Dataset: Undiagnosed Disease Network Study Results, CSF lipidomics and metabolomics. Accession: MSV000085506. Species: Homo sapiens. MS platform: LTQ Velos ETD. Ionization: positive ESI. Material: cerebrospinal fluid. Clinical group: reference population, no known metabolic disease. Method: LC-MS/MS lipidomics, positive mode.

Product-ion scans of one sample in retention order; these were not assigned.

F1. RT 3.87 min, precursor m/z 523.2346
>10%: 463.2391,465.1677,505.3439,506.2469,514.8383,523.2406
<10%: 407.3442,409.2758,435.0315,504.5204

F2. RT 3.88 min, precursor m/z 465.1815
>10%: 387.1749,409.1503,433.1758
<10%: 331.1489,377.0750,387.8069,407.1317,408.1720,434.1213,447.2515

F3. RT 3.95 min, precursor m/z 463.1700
>10%: 275.0089,351.0405,407.1034,463.1710
<10%: 147.1175,177.0316

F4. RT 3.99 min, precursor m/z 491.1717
>10%: 393.1095,435.1044,449.1292
<10%: 449.8871,473.3335,474.2318

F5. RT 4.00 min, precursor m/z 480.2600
>10%: 179.0474,180.0421,195.0426,369.1833,407.1028,424.1302,463.1659
<10%: 133.0861,351.0414,358.6785

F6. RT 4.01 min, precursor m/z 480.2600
>10%: 400.3047,463.1328,471.7842
<10%: 407.1957,421.2402,423.1243,424.1599,425.1401,464.1565,472.4405

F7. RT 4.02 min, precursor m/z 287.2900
>10%: 147.1161,287.2942
<10%: 104.0972,128.0901,269.1897

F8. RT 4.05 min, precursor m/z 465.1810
>10%: 387.2311,409.1389,433.1530
<10%: 331.1924,377.0912,407.2606,408.1784,433.7686

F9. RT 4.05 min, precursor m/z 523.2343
>10%: 463.1692,465.2553,505.2492,506.2130
<10%: 309.2977,337.1385,375.3630,409.3530,449.3294,504.4038

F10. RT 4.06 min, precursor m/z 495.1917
>10%: 369.2030,439.1379
<10%: 195.0621,313.1458,383.0822,439.8232

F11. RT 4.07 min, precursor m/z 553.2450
>10%: 369.1837,439.1294,495.1921
<10%: 121.0657,165.1768,224.2070,241.9896,248.8090,263.7257,351.0228

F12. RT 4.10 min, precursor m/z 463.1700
>10%: 275.0089,351.0404,407.1034,463.1663
<10%: 147.1174,177.0316

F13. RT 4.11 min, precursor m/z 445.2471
>10%: 427.3491,428.3268,429.1331
<10%: 271.2593,313.3445,385.2495,387.2757,389.1923,409.3117,410.2483

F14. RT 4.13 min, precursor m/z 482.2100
>10%: 440.0826,464.2822,465.2084
<10%: 422.2578,423.2399,425.2351,440.8737,447.3720,463.2779,472.8858

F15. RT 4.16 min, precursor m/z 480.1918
>10%: 463.1066,471.7368
<10%: 179.0472,408.7511,423.1528,424.1177,461.3747,463.9362,472.4245

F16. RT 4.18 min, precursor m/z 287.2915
>10%: 104.1433,128.0567,147.0691,269.0735
<10%: 201.1296,227.1617,241.2008,243.1861,245.1942,259.1690

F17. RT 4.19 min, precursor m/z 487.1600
>10%: 431.1860,439.9643,469.2955,470.3119,482.0688

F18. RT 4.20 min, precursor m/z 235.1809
>10%: 86.1196,217.1381
<10%: 175.1519,177.1832,179.1063,189.2350,193.1509,207.1779

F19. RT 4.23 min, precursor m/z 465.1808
>10%: 387.1895,409.1470,433.1339
<10%: 331.1474,377.0978,387.8125,408.2761

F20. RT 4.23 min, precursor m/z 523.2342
>10%: 463.2355,465.2342,505.2824
<10%: 265.1937,317.1524,365.0961,435.2484,479.3130,491.1273,517.2111

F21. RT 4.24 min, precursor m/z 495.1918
>10%: 369.2133,439.1592
<10%: 195.0388,313.1430,440.0243

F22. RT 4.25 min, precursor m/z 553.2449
>10%: 495.1926
<10%: 423.2568,465.1249,466.1581,481.3947,493.2038,505.6909,534.3088,535.2710,544.7039

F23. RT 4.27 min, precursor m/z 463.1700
>10%: 275.0089,351.0405,407.1034,463.1664
<10%: 177.0318

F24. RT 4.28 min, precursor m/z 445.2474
>10%: 193.1025,197.0952,291.0990,313.1603,385.2857,410.3264,427.3370,428.3116,429.1179,436.7547

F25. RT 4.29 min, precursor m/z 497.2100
>10%: 197.0565,401.2081,419.2124,441.1448,447.1786,465.1746,479.1703
<10%: 301.1600,419.9286,440.1614

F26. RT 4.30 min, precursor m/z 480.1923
>10%: 179.0473,351.0396,407.1031,463.1658,480.1928
<10%: 180.0416,180.0538,369.1840,423.1346,424.1314

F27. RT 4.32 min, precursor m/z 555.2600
>10%: 497.1857
<10%: 425.1824,493.4983,495.1861,496.2279,502.7215,513.3722,537.1315,546.0557,546.9261

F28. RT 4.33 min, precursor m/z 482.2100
>10%: 440.0602,465.1978
<10%: 425.0955,434.4196,464.5241

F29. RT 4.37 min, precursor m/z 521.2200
>10%: 444.4018,461.0968,463.1633,469.4714,485.3076,486.4440,502.5754,503.3903,504.3996,515.5010

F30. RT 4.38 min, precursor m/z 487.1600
>10%: 431.3163,440.0425,469.1944,482.0818

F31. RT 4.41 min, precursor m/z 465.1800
>10%: 387.1779,409.1120,433.1561
<10%: 331.1424,369.2010,377.0673,407.1963,408.2146,433.7688,465.1781

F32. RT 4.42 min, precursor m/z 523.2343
>10%: 463.1021,465.1834
<10%: 223.1287,339.1175,369.0950,466.2162,473.3780,479.0835,505.5243,517.2662

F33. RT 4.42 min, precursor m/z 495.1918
>10%: 369.1714,439.0972
<10%: 194.9966,313.1281,383.1120,439.7159

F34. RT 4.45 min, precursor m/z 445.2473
>10%: 178.9371,206.0568,313.3213,333.2925,385.1483,387.3485,427.3018,428.2125,429.2691,436.8943

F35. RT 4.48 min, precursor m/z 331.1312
>10%: 174.9743,198.1751,231.0461,275.0257,331.1345
<10%: 83.0578,101.0199,181.1181,227.0083,313.1673

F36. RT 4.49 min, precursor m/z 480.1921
>10%: 463.1581,471.9148
<10%: 179.0616,408.6982,423.0439,424.1031,425.1464,461.5475,463.9992

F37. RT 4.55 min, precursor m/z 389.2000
>10%: 332.1349,333.1367
<10%: 175.0159,176.0195,177.0209,231.0792,232.0817,276.0732,277.0733,371.2290

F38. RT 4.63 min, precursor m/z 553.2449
>10%: 415.3987,493.2435,495.2292,535.2016,544.9218
<10%: 365.0385,423.1625,425.2382,465.2951,474.9864

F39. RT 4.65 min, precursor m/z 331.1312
>10%: 83.0909,175.0191,198.1873,227.1385,231.0525,275.0538,313.1145
<10%: 101.0851,181.0235,299.1875

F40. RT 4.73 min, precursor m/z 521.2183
>10%: 303.2398,428.7283,444.3578,447.3734,461.2414,463.3518,464.3055,503.3427,504.3039,515.5989

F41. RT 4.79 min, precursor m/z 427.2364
>10%: 185.2379,269.2928,295.2163,311.2649,315.2842,334.0404,339.1385,367.2253,409.3429,410.3815

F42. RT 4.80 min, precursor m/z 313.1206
>10%: 83.1051,138.1588,175.0216,257.0490,295.1793
<10%: 227.0644,231.1296,253.2102,267.1718,283.1981

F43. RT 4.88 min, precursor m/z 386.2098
>10%: 149.8448,157.1902,165.2019,248.0489,299.6867

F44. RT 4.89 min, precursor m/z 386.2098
>10%: 351.2214,354.2653,368.2607,369.1808
<10%: 214.2398,256.1990,323.3032,326.1778,327.2242,344.3752

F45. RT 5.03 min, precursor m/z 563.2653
>10%: 433.2474,489.2456,503.0159,505.3099,507.1407,519.1555,545.2881,546.3025
<10%: 501.4063,517.0333

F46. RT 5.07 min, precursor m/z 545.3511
>10%: 478.7112,485.2154,487.3362,488.1309,489.1441,527.4050,528.4835,536.2681,537.0826,539.4766

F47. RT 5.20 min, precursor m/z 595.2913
>10%: 409.1086,425.1142,481.1763
<10%: 121.0285,133.0862,177.1153,195.0404,213.0560,501.1351,539.2277

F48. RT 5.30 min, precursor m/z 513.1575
>10%: 213.0086,401.0328,457.0958
<10%: 177.0317,189.0316,213.0566,245.0946,259.1103,331.0871,513.1586

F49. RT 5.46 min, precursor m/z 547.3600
>10%: 487.2393,488.3340,489.2963,503.0700,529.2659,530.4758,538.5303,541.1603
<10%: 447.1892,512.3417

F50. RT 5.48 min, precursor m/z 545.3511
>10%: 247.0875,272.2774,415.0471,444.7185,457.8357,459.2466,460.0595,487.3884,527.3292,528.3678

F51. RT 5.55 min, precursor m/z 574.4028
>10%: 481.0526,497.4872,516.2855,520.5675,524.8278,539.3763,555.8644,556.5421,557.4454,566.1615

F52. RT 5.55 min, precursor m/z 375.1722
>10%: 263.0478,319.1105,375.1738

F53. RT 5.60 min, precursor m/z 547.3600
>10%: 475.7625,487.1800,488.2745,529.3140,530.3681,538.0964,539.0301
<10%: 431.3504,459.0986,511.4580

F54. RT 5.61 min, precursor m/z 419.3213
>10%: 162.1110,163.1173,191.0901,192.0963,209.1228
<10%: 133.0844,190.0840,208.1164,372.3100,373.3163

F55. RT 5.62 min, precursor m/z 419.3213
>10%: 191.0920,192.1112,208.2013,209.1269,400.3662,401.3320
<10%: 162.1924,163.1357,372.3376,373.3221

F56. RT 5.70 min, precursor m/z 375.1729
>10%: 263.0477,319.1104,375.1737

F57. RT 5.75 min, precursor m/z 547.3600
>10%: 538.2061,538.9017
<10%: 475.1470,475.8170,487.3536,489.2793,503.3889,529.2975,530.3132

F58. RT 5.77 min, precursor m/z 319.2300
>10%: 233.1551,263.0796,301.2125
<10%: 215.1390,231.1813,245.1848,259.2096,273.2265,283.1519,291.2179

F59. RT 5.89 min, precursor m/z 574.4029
>10%: 466.9652,487.4486,488.3536,497.3214,507.9193,514.4222,539.3228,556.4986,557.2894,565.6803

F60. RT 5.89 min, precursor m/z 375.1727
>10%: 263.0477,319.1104,375.1736
